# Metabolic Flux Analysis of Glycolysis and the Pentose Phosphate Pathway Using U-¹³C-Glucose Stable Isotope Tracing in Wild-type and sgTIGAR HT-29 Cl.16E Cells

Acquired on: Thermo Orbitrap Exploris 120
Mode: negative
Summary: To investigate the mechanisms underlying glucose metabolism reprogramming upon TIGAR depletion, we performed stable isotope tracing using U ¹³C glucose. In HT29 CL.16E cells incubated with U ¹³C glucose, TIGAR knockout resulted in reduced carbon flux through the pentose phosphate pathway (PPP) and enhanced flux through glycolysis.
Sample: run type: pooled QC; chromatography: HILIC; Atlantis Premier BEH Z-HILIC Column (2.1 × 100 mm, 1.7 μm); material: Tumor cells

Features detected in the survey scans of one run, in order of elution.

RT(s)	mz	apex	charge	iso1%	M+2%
217	262.784	7.4e4	-	-	-
217	330.131	7.0e4	-	-	-
217	201.071	6.9e4	-	-	-
217	202.073	6.9e4	-	-	-
217	159.845	6.7e4	-	-	-
217	219.871	6.5e4	-	-	-
217	222.871	6.4e4	-	-	-
217	214.836	6.3e4	-	-	-
217	204.056	6.1e4	-	-	-
217	328.757	6.1e4	-	-	-
217	300.039	6.0e4	-	-	-
217	220.869	5.9e4	-	-	-
217	306.936	5.6e4	-	-	-
217	216.872	5.5e4	-	-	-
217	343.910	5.3e4	-	-	-
217	304.978	5.2e4	-	-	-
217	326.760	5.1e4	-	-	-
217	346.911	4.7e4	-	-	-
217	305.918	4.5e4	-	-	-
217	260.787	4.3e4	-	-	-
217	264.781	4.3e4	-	-	-
217	215.015	3.8e4	-	-	-
217	327.078	3.2e4	-	-	-
217	304.935	3.2e4	-	-	-
217	225.055	3.1e4	-	-	-
217	273.989	3.0e4	-	-	-
217	221.871	3.0e4	-	-	-
217	308.938	3.0e4	-	-	-
217	393.102	3.0e4	-	-	-
217	324.763	2.9e4	-	-	-
217	280.938	2.8e4	-	-	-
217	330.754	2.7e4	-	-	-
217	305.937	2.6e4	-	-	-
217	322.141	2.5e4	-	-	-
217	300.937	2.4e4	-	-	-
217	166.051	2.1e4	-	-	-
218	274.104	2.3e5	-	-	-
218	281.249	2.3e5	-	-	-
218	236.799	1.7e5	-	-	-
218	244.094	1.6e5	-	-	-
218	325.077	1.3e5	-	-	-
218	160.038	1.2e5	-	-	-
218	233.800	1.1e5	-	-	-
218	228.804	9.8e4	-	-	-
218	232.801	9.8e4	-	-	-
218	174.829	8.4e4	-	-	-
218	184.073	8.1e4	-	-	-
218	250.976	8.1e4	-	-	-
218	197.155	7.6e4	-	-	-
218	256.094	7.5e4	-	-	-
218	258.837	7.1e4	-	-	-
218	235.799	7.0e4	-	-	-
218	238.802	6.8e4	-	-	-
218	269.139	5.8e4	-	-	-
218	256.836	5.7e4	-	-	-
218	298.130	5.1e4	-	-	-
218	269.212	4.9e4	-	-	-
218	241.029	4.9e4	-	-	-
218	246.806	4.5e4	-	-	-
218	335.080	4.5e4	-	-	-
218	255.837	4.1e4	-	-	-
218	199.072	4.1e4	-	-	-
218	292.104	4.1e4	-	-	-
218	221.067	4.0e4	-	-	-
218	274.792	3.9e4	-	-	-
218	215.055	3.4e4	-	-	-
218	171.831	3.4e4	-	-	-
218	217.016	3.2e4	-	-	-
218	248.804	3.2e4	-	-	-
218	309.172	3.1e4	-	-	-
218	184.985	3.1e4	-	-	-
218	386.715	2.8e4	-	-	-
218	167.046	2.8e4	-	-	-
218	187.061	2.8e4	-	-	-
218	243.026	2.7e4	-	-	-
218	228.069	2.7e4	-	-	-
218	169.062	2.6e4	-	-	-
218	324.080	2.5e4	-	-	-
218	174.077	2.4e4	-	-	-
218	317.140	2.3e4	-	-	-
218	254.148	2.3e4	-	-	-
218	375.112	2.2e4	-	-	-
218	305.249	2.0e4	-	-	-
218	172.830	1.9e5	-	-	-
218	191.858	6.8e4	-	-	-
218	186.925	6.7e4	-	-	-
218	175.997	4.9e4	-	-	-
218	265.148	4.3e4	-	-	-
218	218.986	3.3e4	-	-	-
218	241.145	3.1e4	-	-	-
218	176.826	2.8e4	-	-	-
218	151.874	2.7e4	-	-	-
218	211.974	2.5e4	-	-	-
218	271.228	2.5e4	-	-	-
218	257.140	2.2e4	-	-	-
218	211.929	2.1e4	-	-	-
218	213.971	2.0e4	-	-	-
219	201.802	1.6e5	-	-	-
219	284.775	1.4e5	-	-	-
219	286.772	1.0e5	-	-	-
219	190.859	9.9e4	-	-	-
219	189.862	9.1e4	-	-	-
219	266.089	9.1e4	-	-	-
219	282.778	8.4e4	-	-	-
219	157.863	7.8e4	-	-	-
219	192.856	6.5e4	-	-	-
219	154.869	6.5e4	-	-	-
219	172.842	5.9e4	-	-	-
219	174.839	5.8e4	-	-	-
219	156.866	5.6e4	-	-	-
219	288.769	3.6e4	-	-	-
219	193.854	2.6e4	-	-	-
219	179.956	2.3e4	-	-	-
219	266.988	1.3e5	-	-	-
219	203.992	1.0e5	-	-	-
219	239.969	7.9e4	-	-	-
219	241.966	7.7e4	-	-	-
219	224.819	7.6e4	-	-	-
219	193.816	7.5e4	-	-	-
219	268.984	5.9e4	-	-	-
219	261.979	4.4e4	-	-	-
219	245.971	4.2e4	-	-	-
219	247.040	2.4e4	-	-	-
219	166.861	2.3e4	-	-	-
220	204.005	2.1e5	-	-	-
220	226.816	1.2e5	-	-	-
220	176.981	7.6e4	-	-	-
220	261.893	7.3e4	-	-	-
220	206.002	6.7e4	-	-	-
220	228.813	5.9e4	-	-	-
220	176.056	5.6e4	-	-	-
220	300.749	5.2e4	-	-	-
220	263.889	4.8e4	-	-	-
220	302.746	4.4e4	-	-	-
220	282.252	4.3e4	-	-	-
220	192.959	4.1e4	-	-	-
220	297.244	3.6e4	-	-	-
220	272.908	3.4e4	-	-	-
220	241.217	3.3e4	-	-	-
220	298.751	3.1e4	-	-	-
220	244.787	3.0e4	-	-	-
220	157.087	2.5e4	-	-	-
220	373.125	1.3e5	-	-	-
220	253.217	8.6e4	-	-	-
220	331.128	7.4e4	-	-	-
220	315.081	7.4e4	-	-	-
220	242.790	7.1e4	-	-	-
220	245.044	6.1e4	-	-	-
220	240.793	4.8e4	-	-	-
220	365.089	3.5e4	-	-	-
220	372.129	3.4e4	-	-	-
220	303.233	3.2e4	-	-	-
220	219.978	2.9e4	-	-	-
220	385.975	2.3e4	-	-	-
220	228.049	2.1e4	-	-	-
221	209.155	1.5e5	-	-	-
221	209.067	6.4e4	-	-	-
221	279.233	4.7e4	-	-	-
221	209.046	4.3e4	-	-	-
221	171.103	3.7e4	-	-	-
221	326.111	3.2e4	-	-	-
221	290.879	3.0e4	-	-	-
221	211.134	3.0e4	-	-	-
221	296.952	2.7e4	-	-	-
221	269.249	2.7e4	-	-	-
221	157.036	2.5e4	-	-	-
221	249.150	2.4e4	-	-	-
221	308.099	2.2e4	-	-	-
221	306.088	2.0e5	-	-	-
221	160.062	1.9e5	1	4	-
221	162.982	1.7e5	-	-	-
221	247.063	1.5e5	-	-	-
221	187.042	1.2e5	-	-	-
221	269.088	1.1e5	-	-	-
221	276.077	7.5e4	-	-	-
221	298.114	7.1e4	-	-	-
221	217.052	6.6e4	-	-	-
221	349.095	6.4e4	-	-	-
221	270.135	4.7e4	-	-	-
221	212.979	4.5e4	-	-	-
221	293.049	4.4e4	-	-	-
221	337.095	3.3e4	-	-	-
221	246.067	3.0e4	-	-	-
221	193.087	2.8e4	-	-	-
221	225.025	2.2e4	-	-	-
221	189.089	2.1e4	-	-	-
221	214.950	2.1e4	-	-	-
222	295.151	7.5e4	-	-	-
222	223.020	6.8e4	-	-	-
222	177.041	6.8e4	-	-	-
222	281.070	6.5e4	-	-	-
222	221.031	5.0e4	-	-	-
222	251.077	3.7e4	-	-	-
222	280.155	3.6e4	-	-	-
222	172.062	3.1e4	-	-	-
222	359.120	2.9e4	-	-	-
222	191.038	2.3e4	-	-	-
222	233.067	7.4e4	-	-	-
222	203.056	6.3e4	-	-	-
222	173.046	2.4e4	-	-	-
222	153.017	2.2e4	-	-	-
222	194.989	2.1e4	-	-	-
223	217.012	2.3e4	-	-	-
223	212.023	8.1e4	-	-	-
223	266.968	3.3e4	-	-	-
224	187.002	5.1e4	-	-	-
224	230.923	1.4e5	1	6	49
224	212.033	2.2e4	-	-	-
225	353.210	2.9e4	-	-	-
225	328.900	3.0e4	-	-	-
226	203.087	1.1e5	-	-	-
226	356.941	2.2e4	-	-	-
226	156.982	2.0e5	-	-	-
226	156.980	8.8e4	-	-	-
226	160.038	8.1e4	-	-	-
227	187.109	2.5e4	-	-	-
228	299.002	9.5e4	-	-	-
228	239.997	5.1e4	-	-	-
228	184.984	3.4e4	-	-	-
228	212.023	1.2e5	-	-	-
228	227.074	3.0e4	-	-	-
228	156.019	2.1e4	-	-	-
229	160.993	3.0e4	-	-	-
229	174.983	2.7e4	-	-	-
229	159.965	9.4e4	-	-	-
229	161.022	7.9e4	-	-	-
229	201.071	5.0e4	-	-	-
229	240.952	3.5e4	-	-	-
229	258.964	3.5e4	-	-	-
229	288.979	3.2e4	-	-	-
229	158.035	2.6e4	-	-	-
229	160.026	2.4e4	-	-	-
229	300.004	2.1e4	-	-	-
230	202.079	2.0e5	-	-	-
230	160.038	7.7e4	-	-	-
230	216.082	3.7e4	-	-	-
230	245.984	9.1e4	-	-	-
230	159.042	3.1e4	-	-	-
230	328.968	2.5e4	-	-	-
230	231.069	2.2e4	-	-	-
231	250.973	1.8e5	1	5	-
231	150.980	2.0e4	-	-	-
232	234.999	2.6e4	-	-	-
232	211.082	5.8e4	-	-	-
233	336.971	7.8e4	-	-	-
233	240.992	5.5e4	-	-	-
233	196.073	2.6e4	-	-	-
233	205.072	2.5e4	-	-	-
233	210.963	2.8e4	-	-	-
233	230.011	2.1e4	-	-	-
234	216.028	8.0e4	-	-	-
234	351.122	4.9e4	-	-	-
234	223.020	1.9e5	-	-	-
234	235.974	1.7e5	1	6	-
234	200.054	1.7e5	1	7	-
234	399.151	1.5e5	-	-	-
234	195.045	1.2e5	-	-	-
234	219.099	7.2e4	-	-	-
234	153.017	6.4e4	-	-	-
234	194.989	4.2e4	-	-	-
234	392.880	3.6e4	-	-	-
234	371.120	2.8e4	-	-	-
234	335.148	2.5e4	-	-	-
234	211.001	2.4e4	-	-	-
234	215.068	2.3e4	-	-	-
234	171.028	2.0e4	-	-	-
235	347.075	1.9e5	1	12	30
235	374.094	9.1e4	1	14	-
235	275.065	7.6e4	-	-	-
235	181.072	7.5e4	-	-	-
235	222.030	5.1e4	-	-	-
235	249.150	3.6e4	1	20	-
235	267.110	3.1e4	-	-	-
235	208.119	3.0e4	-	-	-
235	270.000	2.9e4	-	-	-
235	254.140	2.8e4	-	-	-
235	174.017	2.2e4	-	-	-
235	246.039	2.1e4	-	-	-
235	298.130	9.9e4	1	16	-
235	234.976	9.3e4	-	-	-
235	192.088	8.0e4	-	-	-
235	154.062	6.0e4	-	-	-
235	178.984	4.8e4	-	-	-
235	201.125	4.3e4	-	-	-
235	269.140	4.3e4	1	14	22
235	323.045	3.5e4	1	24	-
235	287.994	3.4e4	-	-	-
235	191.984	3.0e4	-	-	-
235	235.122	3.0e4	1	18	-
235	233.087	2.9e4	1	20	-
235	310.115	2.8e4	-	-	-
235	265.075	2.8e4	-	-	-
235	195.139	2.8e4	1	15	-
235	341.055	2.6e4	-	-	-
235	239.129	2.3e4	-	-	-
235	268.059	2.1e4	-	-	-
236	173.093	1.5e5	1	7	-
236	239.060	7.5e4	-	-	-
236	270.135	5.2e4	1	18	-
236	211.134	3.8e4	-	-	-
236	262.141	3.1e4	-	-	-
236	250.145	2.7e4	1	18	-
237	294.960	6.0e4	-	-	-
237	280.156	5.7e4	1	21	-
237	294.903	4.0e4	-	-	-
237	189.089	3.3e4	-	-	-
237	263.097	3.1e4	1	16	-
237	233.078	2.3e4	-	-	-
237	224.028	3.4e4	-	-	-
238	172.063	4.1e4	-	-	-
238	256.094	3.3e4	-	-	-
238	193.087	3.0e4	-	-	-
238	205.029	2.2e4	-	-	-
238	173.057	8.4e4	1	9	-
238	162.023	3.4e4	-	-	-
239	376.906	3.3e4	-	-	-
239	218.006	2.7e4	-	-	-
239	262.975	2.3e4	-	-	-
239	206.067	1.5e5	1	8	-
239	219.003	9.9e4	-	-	-
239	162.041	8.1e4	-	-	-
239	338.043	4.5e4	-	-	-
239	275.054	2.8e4	-	-	-
239	247.001	2.6e4	-	-	-
239	335.069	2.2e4	-	-	-
239	162.940	2.1e4	-	-	-
240	239.077	5.1e4	1	11	-
240	278.987	4.1e4	-	-	-
240	166.029	2.1e4	-	-	-
241	196.994	9.6e4	-	-	-
241	278.929	5.8e4	-	-	-
241	256.961	2.4e4	-	-	-
241	265.094	2.4e4	-	-	-
241	154.947	2.3e5	-	-	-
241	172.958	1.7e5	-	-	-
241	236.953	2.7e4	-	-	-
241	176.010	2.5e4	-	-	-
241	155.947	2.4e4	-	-	-
241	184.010	2.1e4	-	-	-
241	360.932	2.1e4	-	-	-
241	156.944	2.0e4	-	-	-
242	232.925	5.3e4	-	-	-
242	259.091	3.3e4	-	-	-
242	171.947	2.9e4	-	-	-
242	159.002	2.8e4	-	-	-
243	171.078	2.2e4	-	-	-
243	283.091	2.3e5	1	11	-
243	231.002	2.0e5	1	6	7
243	271.091	1.5e5	1	11	-
243	188.010	1.4e5	1	6	31
243	299.065	1.1e5	1	11	-
243	228.028	8.7e4	1	10	8
243	287.065	5.9e4	-	-	-
243	203.984	3.9e4	-	-	-
243	272.063	2.7e4	1	22	15
243	294.057	2.0e4	-	-	-
244	182.057	1.2e5	1	8	-
244	234.023	4.7e4	-	-	-
244	304.044	2.1e4	-	-	-
244	288.070	7.5e4	1	11	-
244	262.955	4.3e4	-	-	-
244	174.992	2.4e4	-	-	-
244	233.155	2.3e4	-	-	-
245	235.981	6.8e4	-	-	-
245	305.023	3.7e4	1	14	-
245	263.013	2.1e4	-	-	-
245	194.906	1.5e5	-	-	-
245	276.070	5.8e4	-	-	-
245	166.013	3.2e4	-	-	-
245	201.997	2.5e4	-	-	-
245	195.906	2.5e4	-	-	-
245	309.023	2.4e4	-	-	-
246	293.049	1.1e5	-	-	-
246	277.048	8.3e4	-	-	-
246	215.040	8.2e4	-	-	-
246	281.022	3.7e4	-	-	-
246	221.984	3.3e4	-	-	-
246	283.102	3.2e4	-	-	-
246	293.022	3.1e4	1	23	-
246	347.075	2.3e5	-	-	-
246	224.959	2.0e5	-	-	-
246	298.001	1.3e5	-	-	-
246	197.940	3.2e4	-	-	-
247	292.104	4.5e4	-	-	-
247	227.202	3.4e4	-	-	-
247	266.019	2.7e4	-	-	-
247	217.952	2.2e5	-	-	-
247	197.155	8.2e4	1	15	-
247	396.006	5.1e4	-	-	-
247	293.068	4.4e4	-	-	-
247	239.003	4.1e4	-	-	-
247	242.078	4.0e4	-	-	-
247	323.079	3.8e4	-	-	-
247	171.067	3.8e4	-	-	-
247	316.981	3.5e4	-	-	-
247	261.029	2.7e4	-	-	-
247	257.140	2.6e4	-	-	-
247	218.952	2.4e4	-	-	-
247	335.979	2.4e4	-	-	-
247	317.140	2.2e4	-	-	-
